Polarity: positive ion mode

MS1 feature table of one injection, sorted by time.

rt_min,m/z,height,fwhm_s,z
7.42,293.199,3.0e0,4,-
7.42,109.025,3.0e0,3,-
7.42,100.510,2.0e1,8,-
7.42,143.961,1.4e1,5,-
7.43,141.959,3.3e1,5,-
7.43,139.989,1.8e1,5,-
7.43,129.955,7.1e0,4,-
7.44,112.518,7.1e0,6,-
7.44,153.983,6.5e0,4,-
7.45,110.019,2.8e1,17,-
7.45,169.978,1.8e1,10,-
7.45,127.977,3.0e0,5,-
7.46,159.963,1.6e1,3,-
7.46,112.965,1.4e1,6,-
7.47,100.011,5.1e0,3,-
7.48,112.957,1.0e1,7,-
7.48,111.523,1.1e1,7,-
7.49,113.019,1.0e1,4,-
7.50,165.126,3.8e1,5,-
7.50,147.115,2.8e1,4,-
7.50,169.974,1.6e1,4,-
7.50,149.951,1.2e1,5,-
7.52,158.007,2.1e1,6,-
7.53,165.991,6.1e0,5,-
7.53,121.099,5.1e0,5,-
7.54,129.949,4.1e0,4,-
7.55,685.436,3.3e1,3,-
7.55,111.983,1.8e1,9,-
7.55,143.963,9.1e0,4,-
7.56,177.131,3.9e1,4,-
7.56,720.415,3.8e1,3,-
7.56,196.147,3.3e1,5,-
7.56,133.103,3.0e1,3,-
7.56,696.396,1.4e1,3,-
7.56,337.207,4.1e0,4,-
7.57,159.121,3.6e1,5,-
7.57,367.154,2.7e1,6,-
7.57,712.414,2.5e1,5,-
7.57,308.090,2.3e1,5,-
7.57,117.961,7.2e0,5,-
7.57,199.986,6.3e0,4,-
7.58,150.144,1.4e1,6,-
7.58,366.984,6.1e0,3,-
7.59,267.075,2.7e1,4,-
7.59,386.175,1.9e1,6,-
7.59,111.081,5.1e0,3,-
7.59,114.077,3.0e0,5,-
7.59,100.011,4.1e0,4,-
7.61,115.972,1.5e1,3,-
7.61,182.989,1.2e1,4,-
7.61,102.014,7.1e0,4,-
7.61,123.124,7.0e0,4,-
7.62,159.967,1.2e1,6,-
7.63,171.993,1.6e1,8,-
7.63,351.157,7.1e0,4,-
7.64,267.071,2.2e1,4,-
7.64,143.960,1.2e1,5,-
7.64,114.077,3.0e0,5,-
7.64,600.309,2.4e1,4,-
7.64,115.966,1.6e1,13,-
7.65,601.334,3.9e1,3,-
7.66,119.088,2.8e1,4,-
7.66,133.104,2.6e1,3,-
7.66,105.070,1.6e1,3,-
7.66,452.233,1.4e1,2,-
7.66,602.318,1.3e1,3,-
7.67,270.085,1.7e1,6,-
7.67,121.102,1.5e1,6,-
7.67,154.985,1.4e1,4,-
7.67,113.100,4.1e0,3,-
7.68,237.152,1.5e1,3,-
7.68,228.130,9.1e0,4,-
7.69,227.127,3.2e1,5,-
7.69,100.511,1.7e1,13,-
7.69,159.973,9.1e0,5,-
7.70,133.107,1.5e1,4,-
7.70,114.020,2.7e0,2,-
7.70,112.961,1.2e1,5,-
7.70,139.986,1.1e1,4,-
7.70,109.109,8.1e0,4,-
7.71,149.944,3.0e0,5,-
7.72,171.997,1.4e1,4,-
7.72,280.095,9.1e0,6,-
7.72,309.204,6.1e0,4,-
7.73,111.519,1.0e1,6,-
7.74,113.016,7.1e0,9,-
7.74,123.083,5.1e0,5,-
7.75,105.069,7.6e0,3,-
7.75,135.116,9.1e0,5,-
7.75,181.152,3.0e0,5,-
7.76,158.005,1.9e1,13,-
7.76,126.955,6.1e0,4,-
7.80,159.967,1.6e1,10,-
7.80,144.975,7.1e0,7,-
7.81,141.958,3.8e1,17,-
7.81,169.976,1.7e1,6,-
7.81,145.932,1.6e1,5,-
7.81,147.973,6.1e0,2,-
7.81,111.522,1.4e1,6,-
7.81,137.992,5.1e0,3,-
7.82,241.882,2.4e1,3,-
7.82,114.973,1.6e1,5,-
7.83,171.999,1.5e1,5,-
7.83,117.937,9.0e0,8,-
7.83,100.015,6.1e0,7,-
7.83,204.976,3.0e0,3,-
7.86,153.980,8.5e0,4,-
7.86,178.996,4.1e0,6,-
7.87,117.961,7.1e0,6,-
7.88,391.300,6.1e0,2,-
7.89,241.887,1.8e1,4,-
7.89,112.519,8.1e0,7,-
7.89,124.958,5.1e0,4,-
7.90,143.960,1.5e1,7,-
7.91,145.935,2.2e1,12,-
7.91,100.510,1.5e1,4,-
7.91,111.518,1.3e1,7,-
7.91,126.962,5.1e0,4,-
7.92,196.010,3.0e0,5,-
7.92,158.006,1.6e1,3,-
7.92,303.894,1.1e1,5,-
7.92,140.995,6.8e0,3,-
7.92,155.972,4.1e0,4,-
7.93,110.019,3.0e1,15,-
7.93,130.008,6.1e0,3,-
7.94,102.012,9.3e0,5,-
7.94,137.964,4.1e0,4,-
7.95,184.987,1.5e1,4,-
7.95,112.958,1.3e1,5,-
7.95,199.179,3.9e0,5,-
7.96,139.991,2.1e1,9,-
7.96,100.017,6.1e0,5,-
7.96,114.079,5.1e0,4,-
7.96,101.070,4.9e0,4,-
7.97,138.985,4.1e0,7,-
7.98,111.987,2.4e1,3,-
7.99,159.966,1.9e1,3,-
7.99,126.956,7.1e0,3,-
7.99,153.987,5.5e0,6,-
8.00,199.988,1.0e1,4,-
8.01,102.031,7.1e0,8,-
8.01,101.507,5.1e0,3,-
8.02,169.980,1.9e1,16,-
8.02,156.964,1.2e1,4,-
8.02,110.521,6.9e0,7,-
8.03,156.968,1.1e1,4,-
8.03,187.964,5.1e0,5,-
8.04,258.893,1.6e1,4,-
8.04,171.993,1.5e1,8,-
8.04,149.958,6.1e0,3,-
8.04,358.825,4.1e0,4,-
8.05,112.016,4.1e1,3,-
8.07,115.963,1.9e1,6,-
8.07,112.519,8.1e0,6,-
8.07,199.993,7.1e0,4,-
8.10,100.017,8.0e0,4,-
8.12,100.509,2.4e1,11,-
8.12,147.975,6.1e0,3,-
8.12,143.036,5.1e0,3,-
8.13,142.960,5.1e0,4,-
8.14,139.989,1.7e1,4,-
8.14,156.966,9.9e0,4,-
8.14,176.963,8.1e0,4,-
8.14,171.154,6.1e0,5,-
8.15,143.961,2.0e1,3,-
8.15,101.072,4.1e0,8,-
8.17,101.092,4.1e0,3,-
8.19,115.969,1.6e1,5,-
8.19,138.981,5.1e0,5,-
8.19,112.510,6.1e0,2,-
8.20,110.521,8.1e0,4,-
8.20,144.981,4.1e0,5,-
8.20,223.982,3.0e0,5,-
8.23,179.994,3.0e0,8,-
8.24,137.988,4.1e0,5,-
8.25,139.995,1.8e1,7,-
8.25,145.932,1.5e1,8,-
8.25,113.020,9.1e0,4,-
8.25,117.965,7.1e0,4,-
8.25,127.966,3.0e0,4,-
8.26,130.015,1.0e1,3,-
8.26,176.978,7.1e0,7,-
8.28,112.960,1.3e1,3,-
8.28,101.510,6.1e0,6,-
8.30,158.005,2.3e1,9,-
8.30,228.204,3.3e1,4,-
8.30,184.987,1.6e1,4,-
8.30,101.011,4.1e0,5,-
8.31,100.014,5.1e0,3,-
8.31,102.509,4.3e0,4,-
8.32,115.968,1.5e1,5,-
8.32,193.159,5.8e0,4,-
8.33,100.512,2.0e1,11,-
8.33,137.970,7.1e0,3,-
8.35,110.522,5.1e0,5,-
8.36,171.150,5.1e0,5,-
8.37,101.068,6.1e0,5,-
8.37,126.971,5.0e0,5,-
8.39,100.014,7.0e0,3,-
8.40,114.969,1.3e1,6,-
